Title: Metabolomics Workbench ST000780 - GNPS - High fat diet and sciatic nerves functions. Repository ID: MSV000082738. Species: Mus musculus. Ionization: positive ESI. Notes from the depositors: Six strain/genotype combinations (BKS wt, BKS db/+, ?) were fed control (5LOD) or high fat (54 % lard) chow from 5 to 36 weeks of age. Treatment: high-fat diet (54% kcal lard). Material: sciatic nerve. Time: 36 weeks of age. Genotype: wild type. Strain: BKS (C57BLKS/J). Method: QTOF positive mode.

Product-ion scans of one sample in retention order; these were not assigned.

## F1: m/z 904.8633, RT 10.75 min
265.252 <5>
601.517 <13>
602.519 <38>
603.527 <71>
604.533 <100>
605.536 <100>
606.552 <34>
607.552 <35>
887.792 <26>
901.917 <5>

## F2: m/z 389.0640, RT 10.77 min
116.969 <31>
134.979 <5>
152.990 <2>
195.037 <100>
329.009 <2>
371.056 <17>
389.067 <5>

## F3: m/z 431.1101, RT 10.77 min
116.968 <18>
134.978 <4>
152.989 <1>
195.036 <74>
237.083 <100>
413.113 <1>
431.111 <8>

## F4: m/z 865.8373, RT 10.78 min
563.502 <10>
564.506 <19>
565.518 <43>
566.521 <77>
577.518 <46>
578.521 <88>
580.534 <8>
591.533 <52>
592.537 <100>
606.552 <12>

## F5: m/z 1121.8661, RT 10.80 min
195.037 <27>
237.084 <100>
579.536 <4>
879.819 <5>
883.785 <4>
885.787 <13>
921.778 <6>
1061.800 <4>
1104.005 <5>
1121.859 <39>

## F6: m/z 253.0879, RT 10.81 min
59.064 <48>
88.938 <3>
114.953 <3>
116.969 <80>
134.979 <6>
150.957 <2>
152.989 <3>
193.003 <2>
195.037 <100>
253.090 <9>

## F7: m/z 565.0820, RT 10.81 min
116.969 <3>
195.036 <27>
252.957 <1>
268.950 <3>
295.001 <1>
310.999 <5>
329.008 <13>
353.043 <3>
371.055 <100>
565.085 <7>

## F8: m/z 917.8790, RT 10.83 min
601.518 <14>
602.521 <26>
603.533 <28>
604.538 <51>
616.534 <10>
617.549 <52>
618.553 <100>
619.565 <15>
620.568 <29>
900.805 <12>

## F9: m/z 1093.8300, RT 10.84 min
116.970 <7>
195.036 <78>
905.826 <12>
911.784 <10>
935.803 <21>
998.759 <7>
998.790 <12>
1028.836 <20>
1075.897 <7>
1093.824 <100>

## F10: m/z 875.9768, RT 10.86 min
575.500 <53>
576.503 <100>
577.517 <31>
578.521 <55>
601.520 <26>
602.520 <66>
603.529 <15>
604.537 <24>
690.645 <38>
858.763 <13>

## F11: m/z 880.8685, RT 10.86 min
577.518 <34>
578.521 <88>
579.524 <100>
580.536 <75>
581.539 <75>
605.549 <29>
606.552 <84>
607.555 <94>
863.790 <5>
877.996 <5>

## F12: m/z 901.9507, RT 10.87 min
184.074 <9>
263.239 <2>
265.253 <1>
600.504 <3>
601.518 <51>
602.521 <100>
603.536 <26>
604.536 <52>
884.777 <16>
898.915 <2>

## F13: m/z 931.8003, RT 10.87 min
603.532 <59>
604.535 <78>
606.551 <7>
629.549 <9>
630.552 <17>
631.562 <74>
632.565 <100>
633.587 <7>
634.585 <15>
914.821 <24>

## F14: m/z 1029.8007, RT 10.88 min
195.036 <100>
603.525 <8>
605.546 <13>
606.550 <8>
909.809 <6>
969.786 <40>
969.828 <7>
970.779 <7>
1012.723 <11>
1029.792 <88>

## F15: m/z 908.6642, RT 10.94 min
59.063 <26>
604.535 <20>
605.539 <50>
606.545 <85>
607.553 <100>
608.558 <90>
609.562 <56>
610.572 <5>
634.575 <5>
891.812 <6>

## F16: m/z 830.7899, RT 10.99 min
184.074 <3>
531.511 <12>
533.527 <68>
535.542 <3>
557.528 <4>
559.541 <38>
689.642 <7>
812.675 <2>
813.766 <11>
830.791 <100>

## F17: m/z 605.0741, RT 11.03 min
217.018 <100>
217.107 <1>
411.045 <88>
587.061 <2>
605.079 <9>

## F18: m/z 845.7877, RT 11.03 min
184.073 <46>
546.532 <17>
547.546 <9>
548.548 <17>
563.537 <59>
565.555 <12>
574.562 <11>
577.515 <8>
589.553 <31>
845.799 <100>

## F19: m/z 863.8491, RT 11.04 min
563.538 <56>
564.541 <100>
565.553 <16>
566.556 <30>
578.521 <11>
589.553 <25>
590.557 <57>
592.573 <11>
604.536 <12>
846.794 <22>

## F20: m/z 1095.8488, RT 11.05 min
116.967 <4>
195.036 <100>
237.085 <6>
900.720 <5>
901.740 <33>
901.795 <4>
911.802 <6>
937.782 <5>
937.821 <22>
1030.839 <9>

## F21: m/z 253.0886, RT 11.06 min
59.063 <45>
88.938 <3>
114.953 <3>
116.969 <82>
134.979 <7>
152.990 <3>
193.005 <2>
195.037 <100>
253.091 <10>

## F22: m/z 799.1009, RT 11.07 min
217.018 <58>
393.038 <3>
411.047 <100>
587.062 <4>
605.075 <31>
799.104 <17>

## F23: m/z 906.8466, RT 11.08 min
577.515 <34>
579.532 <13>
605.544 <100>
606.580 <6>
607.160 <9>
607.559 <65>
633.577 <39>
889.816 <6>
903.938 <6>
906.839 <55>

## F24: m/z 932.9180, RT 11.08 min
265.253 <6>
577.516 <25>
603.530 <64>
605.544 <72>
631.560 <74>
633.576 <100>
635.598 <10>
659.594 <29>
915.833 <18>
929.865 <7>

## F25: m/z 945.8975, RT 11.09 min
601.519 <29>
602.517 <56>
604.538 <16>
618.554 <22>
632.569 <23>
645.580 <46>
646.583 <100>
647.595 <29>
648.598 <64>
937.813 <22>

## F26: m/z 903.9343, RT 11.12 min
265.253 <1>
339.289 <1>
601.519 <5>
602.522 <11>
603.533 <57>
604.537 <100>
605.545 <6>
606.550 <10>
886.790 <10>
900.908 <1>

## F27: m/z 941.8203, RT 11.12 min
59.063 <7>
592.576 <7>
599.504 <10>
600.509 <11>
641.580 <9>
642.587 <18>
643.597 <48>
644.602 <100>
646.622 <13>
924.840 <61>

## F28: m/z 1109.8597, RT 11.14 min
116.968 <4>
195.036 <96>
873.732 <1>
915.798 <1>
915.819 <1>
1106.281 <1>
1109.861 <100>

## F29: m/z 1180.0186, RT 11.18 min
600.504 <5>
601.514 <5>
602.522 <4>
794.686 <7>
879.741 <11>
880.745 <28>
881.755 <5>
882.758 <16>
1163.043 <5>
1180.027 <100>

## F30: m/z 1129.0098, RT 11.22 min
573.486 <10>
575.500 <18>
577.518 <10>
601.515 <9>
603.533 <7>
829.724 <14>
855.739 <32>
857.753 <5>
1111.981 <5>
1129.006 <100>
